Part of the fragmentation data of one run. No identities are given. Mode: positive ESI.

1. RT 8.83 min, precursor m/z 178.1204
<mass_to_charge>117.0700 118.9650 119.0497 126.9636 135.9262 140.9916 143.0126 143.9692 150.0983 153.9339 161.0114 166.9944 172.9769 178.1221</mass_to_charge>
<rel>6 4 8 8 14 7 12 6 6 24 7 6 11 100</rel>

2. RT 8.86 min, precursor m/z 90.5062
<mass_to_charge>77.9965 79.0002 79.0137 82.9979 83.9957 87.0027 88.0054</mass_to_charge>
<rel>9 34 33 7 12 100 60</rel>

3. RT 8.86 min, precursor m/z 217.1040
<mass_to_charge>98.9772 131.0842 133.9301 156.9382 158.0117 169.9569 176.1030 176.9561 191.9783 194.9797 212.9952 217.1033</mass_to_charge>
<rel>8 8 12 7 8 4 5 5 8 7 4 100</rel>

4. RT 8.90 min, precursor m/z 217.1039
<mass_to_charge>132.9559 133.9255 135.9277 151.9397 152.9790 158.0219 174.9013 174.9510 174.9842 176.9767 177.0796 204.0216 214.8626 217.1034</mass_to_charge>
<rel>11 14 9 6 5 6 5 9 9 12 11 10 7 100</rel>

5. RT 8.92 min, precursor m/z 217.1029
<mass_to_charge>91.0520 133.9142 134.9573 151.9408 153.9400 155.9695 158.0720 163.1046 174.9574 191.9639 192.9123 199.1040 217.1026</mass_to_charge>
<rel>6 10 6 12 7 9 9 9 7 7 8 8 100</rel>

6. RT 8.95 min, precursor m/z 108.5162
<mass_to_charge>77.9991 87.0068 96.0098 98.0085 98.9477</mass_to_charge>
<rel>77 100 75 58 69</rel>

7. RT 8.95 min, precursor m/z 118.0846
<mass_to_charge>75.0311 94.9419 118.0853</mass_to_charge>
<rel>5 7 100</rel>

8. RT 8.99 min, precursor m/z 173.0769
<mass_to_charge>84.9314 116.9298 122.0164 130.0617 131.9165 132.9521 140.9484 142.9517 149.9274 150.0142 150.9715 155.9772 173.0757</mass_to_charge>
<rel>10 20 11 26 13 10 9 12 7 9 13 12 100</rel>

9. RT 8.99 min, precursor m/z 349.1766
<mass_to_charge>83.9496 133.0830 140.8933 148.8590 155.9055 177.1134 184.0618 191.0366 195.0971 222.2213 223.1424 228.8909 228.9707 233.0751 235.1419 237.1227 242.9317 264.2657 266.9503 267.0002 269.1789 272.9111 289.0250 289.0836 303.9612 304.1745 308.8606 309.1519 309.8553 324.9215 347.1340 347.2098 349.1721</mass_to_charge>
<rel>9 9 10 8 5 5 10 11 6 11 9 9 8 13 11 7 4 46 8 8 6 11 7 5 14 9 9 10 12 5 10 14 100</rel>

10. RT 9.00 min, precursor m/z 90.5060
<mass_to_charge>77.9974 78.9967 79.0187 83.9968 84.9926 86.0705 87.0041 88.0037 88.0237 89.0039</mass_to_charge>
<rel>10 8 10 9 8 5 100 75 23 9</rel>

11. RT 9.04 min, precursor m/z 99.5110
<mass_to_charge>77.9966 78.9998 82.9940 87.0038 88.0016 89.0024 96.0050 97.0061 97.1192 98.0034</mass_to_charge>
<rel>38 45 32 30 100 33 47 63 11 45</rel>

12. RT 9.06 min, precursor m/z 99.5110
<mass_to_charge>77.9958 78.9979 87.0028 88.0033 92.9980 96.0084 97.0091</mass_to_charge>
<rel>51 54 68 88 16 97 100</rel>

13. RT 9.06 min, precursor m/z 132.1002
<mass_to_charge>84.0458 86.0945 87.0972 97.9994 98.0181 110.9104 111.0194 121.9673 132.0997</mass_to_charge>
<rel>4 88 4 6 6 5 16 5 100</rel>

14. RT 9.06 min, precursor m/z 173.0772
<mass_to_charge>115.9640 128.1074 131.9285 131.9503 132.0006 133.9250 135.9444 137.9115 138.9407 149.9363 153.9608 155.9821 163.9682 167.9733 173.0774</mass_to_charge>
<rel>11 9 16 7 6 18 6 5 6 12 10 7 8 7 100</rel>

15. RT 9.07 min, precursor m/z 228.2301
<mass_to_charge>98.9758 108.0433 125.9840 126.9894 133.9695 137.0577 139.9980 141.9477 150.9777 158.0102 159.0023 163.9618 166.9640 180.9984 186.9584 191.0160 204.9654 205.9991 206.0367 208.9654 212.8578 215.0520 216.0829</mass_to_charge>
<rel>42 60 60 58 46 44 42 68 24 48 42 40 52 40 52 50 36 100 28 32 38 72 36</rel>

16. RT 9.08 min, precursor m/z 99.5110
<mass_to_charge>77.9986 78.9970 82.9924 87.0012</mass_to_charge>
<rel>84 43 30 100</rel>

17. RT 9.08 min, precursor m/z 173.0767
<mass_to_charge>114.9461 128.9839 129.9579 130.9613 131.9339 133.9288 134.9554 148.9687 149.9391 149.9579 152.0860 156.8862 161.9923 173.0767</mass_to_charge>
<rel>10 15 8 7 14 12 12 8 11 11 11 5 14 100</rel>

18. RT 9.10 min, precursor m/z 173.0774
<mass_to_charge>90.9138 113.9602 116.9254 126.0880 131.9313 132.9608 148.9931 150.0132 150.9038 151.9321 159.9505 160.9827 173.0808</mass_to_charge>
<rel>5 5 8 8 8 11 4 9 7 9 5 7 100</rel>

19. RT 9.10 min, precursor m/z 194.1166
<mass_to_charge>113.9632 126.9335 135.0440 136.0465 136.0863 152.9369 153.9820 168.9308 188.0163 189.9791 192.0005 194.1145</mass_to_charge>
<rel>12 8 22 8 10 16 13 9 12 9 10 100</rel>

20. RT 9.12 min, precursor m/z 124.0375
<mass_to_charge>80.0486 113.9577 116.9694 119.9572 124.0377</mass_to_charge>
<rel>5 2 6 1 100</rel>

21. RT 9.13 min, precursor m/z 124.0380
<mass_to_charge>80.0499 84.9587 99.9484 100.0282 101.9452 113.9613 114.9543 115.9615 116.9721 122.0194 124.0371</mass_to_charge>
<rel>1 1 2 2 1 1 2 3 2 2 100</rel>

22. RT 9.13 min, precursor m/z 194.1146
<mass_to_charge>100.9532 131.0041 135.0436 138.9220 152.9326 154.8972 158.9755 176.1138 179.9851 187.0604 194.1139</mass_to_charge>
<rel>8 10 29 5 5 6 7 4 8 6 100</rel>

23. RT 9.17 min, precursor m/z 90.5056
<mass_to_charge>77.9964 79.0181 87.0024 88.0038 88.0208 89.0023</mass_to_charge>
<rel>22 9 100 46 10 12</rel>

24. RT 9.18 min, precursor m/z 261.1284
<mass_to_charge>118.9760 121.0645 136.9322 137.9660 161.0216 175.8985 177.9691 183.0989 190.9415 193.9914 198.9910 201.0069 205.8801 210.9205 237.9577 243.0255 244.1110 251.9023 261.1283</mass_to_charge>
<rel>9 8 6 11 9 8 8 7 11 7 8 11 9 6 5 9 5 9 100</rel>

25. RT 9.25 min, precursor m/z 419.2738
<mass_to_charge>93.0667 174.9904 184.0735 187.0095 195.0286 205.1316 211.0356 242.9338 242.9649 246.1418 247.0554 253.1420 279.0178 281.2496 283.0998 289.1877 293.1550 294.9278 306.8551 311.9141 333.1521 355.0986 355.2074 356.1313 357.1472 357.9331 363.1706 371.2658 375.8357 380.7702 388.0425 389.2838 399.7958 409.7740 417.3299 419.2723</mass_to_charge>
<rel>3 4 3 4 4 5 5 4 5 4 4 6 3 4 4 4 6 8 3 4 5 6 5 4 3 3 4 4 4 6 6 4 4 4 5 100</rel>

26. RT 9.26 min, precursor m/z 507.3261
<mass_to_charge>182.0239 192.9638 214.0032 227.0194 232.9693 243.0800 254.8886 261.8158 265.8551 294.8269 298.9388 299.8147 300.8495 313.0150 323.9337 325.1029 377.8991 381.1774 382.9247 383.1505 384.7109 405.9265 423.3159 424.2817 435.9811 437.1488 443.9279 461.1557 461.2554 467.1755 472.4172 483.2633 483.8381 486.2284 505.3309 507.3288</mass_to_charge>
<rel>5 9 10 8 7 6 7 7 7 5 6 6 9 8 7 6 8 7 8 5 7 8 8 7 8 5 6 6 5 7 8 7 8 6 7 100</rel>

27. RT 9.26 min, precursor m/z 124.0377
<mass_to_charge>77.0053 83.0601 96.9809 112.9522 113.9657 116.9688 124.0386</mass_to_charge>
<rel>3 2 3 3 5 1 100</rel>

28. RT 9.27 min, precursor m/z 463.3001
<mass_to_charge>80.9480 93.0679 136.9241 162.9092 169.0832 183.9207 189.1644 192.9534 198.9784 207.0482 215.9510 230.9896 275.1119 291.9718 315.7687 321.2207 324.9626 334.9874 338.9532 343.1572 348.4196 350.7816 357.1740 363.1967 371.7683 379.1237 410.2617 415.1465 431.8291 437.4448 447.1002 447.2776 453.6933 457.1667 458.7077 463.3011</mass_to_charge>
<rel>5 5 5 6 4 4 4 5 4 5 4 4 4 5 5 4 4 4 4 4 6 4 6 6 6 6 4 5 5 4 4 5 5 4 5 100</rel>

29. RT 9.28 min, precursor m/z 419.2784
<mass_to_charge>123.1113 164.0167 165.0143 178.0501 180.9597 184.0697 188.8511 199.1280 203.0630 205.0358 215.0974 224.0408 233.8747 254.9263 260.0045 260.7597 265.1146 270.0193 295.9684 304.9493 305.9476 320.7996 356.9277 358.9055 362.2640 362.7608 364.9382 371.2328 371.2639 372.2660 377.1564 396.6888 402.0136 413.1539 417.3002 419.2799</mass_to_charge>
<rel>6 8 8 9 6 11 6 10 12 7 7 10 9 7 7 8 7 6 7 6 7 7 7 7 11 7 9 9 14 13 8 8 7 10 16 100</rel>

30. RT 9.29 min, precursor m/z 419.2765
<mass_to_charge>104.1022 129.0623 149.1331 155.0637 155.9907 162.0473 163.0136 177.0034 182.0415 184.0733 191.9715 232.0299 255.9942 266.9552 274.2652 279.0626 283.1053 291.1220 298.8068 316.9089 330.8513 332.8564 333.1522 334.9323 343.1914 361.1651 371.2562 372.2620 374.7715 381.7519 391.7603 395.0052 406.7799 417.2887 417.7627 419.2810</mass_to_charge>
<rel>8 8 7 8 7 9 7 7 13 10 9 9 9 7 6 7 8 12 7 7 8 14 13 7 7 8 8 8 7 9 9 8 9 16 12 100</rel>

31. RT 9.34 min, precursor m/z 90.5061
<mass_to_charge>77.9996 78.9989 79.9922 82.9946 87.0030 87.1128 88.0040 88.9907</mass_to_charge>
<rel>23 10 10 9 100 5 9 8</rel>

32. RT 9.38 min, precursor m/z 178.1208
<mass_to_charge>97.9883 98.9742 119.0462 135.9258 137.1294 149.9630 153.9358 161.0805 174.9776 178.1218</mass_to_charge>
<rel>4 5 25 12 5 7 4 7 6 100</rel>

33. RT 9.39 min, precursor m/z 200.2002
<mass_to_charge>98.9702 115.9751 116.9634 118.0642 126.9468 132.9990 138.8954 151.9723 157.9727 158.9495 159.0003 159.9481 159.9717 175.9875 177.9593 178.9418 185.9821 194.0308 195.9611 200.1977</mass_to_charge>
<rel>6 8 6 5 7 4 3 5 18 6 11 8 4 15 19 5 6 5 4 100</rel>

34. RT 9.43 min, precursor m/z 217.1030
<mass_to_charge>133.9286 135.9253 151.9396 151.9745 159.0062 174.9573 175.9561 192.9747 193.0121 193.9632 202.9524 204.1525 217.1023</mass_to_charge>
<rel>19 20 6 14 5 18 5 7 7 5 5 8 100</rel>

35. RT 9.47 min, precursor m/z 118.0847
<mass_to_charge>76.9323 94.9440 118.0850</mass_to_charge>
<rel>13 24 100</rel>

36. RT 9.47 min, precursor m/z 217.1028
<mass_to_charge>98.9732 126.9644 131.0024 131.9763 133.9281 133.9563 135.9254 138.1345 144.0237 145.0723 151.9361 156.8930 164.9579 173.9796 174.9496 176.9464 180.0057 190.0088 192.9067 196.0476 206.0390 209.0086 210.9270 217.1025</mass_to_charge>
<rel>11 6 12 9 28 7 7 6 10 10 7 8 11 8 7 7 11 7 6 7 13 6 6 100</rel>

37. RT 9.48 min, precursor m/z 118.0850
<mass_to_charge>104.8511 105.0048 112.9920 115.9578 118.0845</mass_to_charge>
<rel>5 5 5 3 100</rel>

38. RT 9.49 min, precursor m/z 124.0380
<mass_to_charge>78.0312 80.0482 99.9444 113.9601 115.9648 116.9691 122.0339 124.0382</mass_to_charge>
<rel>2 2 2 2 2 1 2 100</rel>

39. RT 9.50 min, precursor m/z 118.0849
<mass_to_charge>98.9873 101.9840 118.0844</mass_to_charge>
<rel>4 4 100</rel>

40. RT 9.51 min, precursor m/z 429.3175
<mass_to_charge>84.0443 97.0271 112.9067 134.9890 136.1216 151.9972 168.9974 230.0392 231.8893 255.8649 258.9295 259.9620 294.9348 295.0403 310.8532 324.3265 330.0942 335.3437 337.2109 338.2134 341.0685 358.1790 369.1790 371.2640 373.8094 378.1275 380.0642 390.2535 394.2793 399.7794 400.1642 412.3018 413.2739 426.7713 427.3176 429.3166</mass_to_charge>
<rel>4 3 3 2 3 3 4 3 2 4 3 4 3 3 2 3 3 3 3 2 4 2 3 2 4 2 4 2 3 3 2 3 4 4 5 100</rel>

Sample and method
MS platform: maXis
Run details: run type: blank
Study: CalTech murine model autism study
Tags: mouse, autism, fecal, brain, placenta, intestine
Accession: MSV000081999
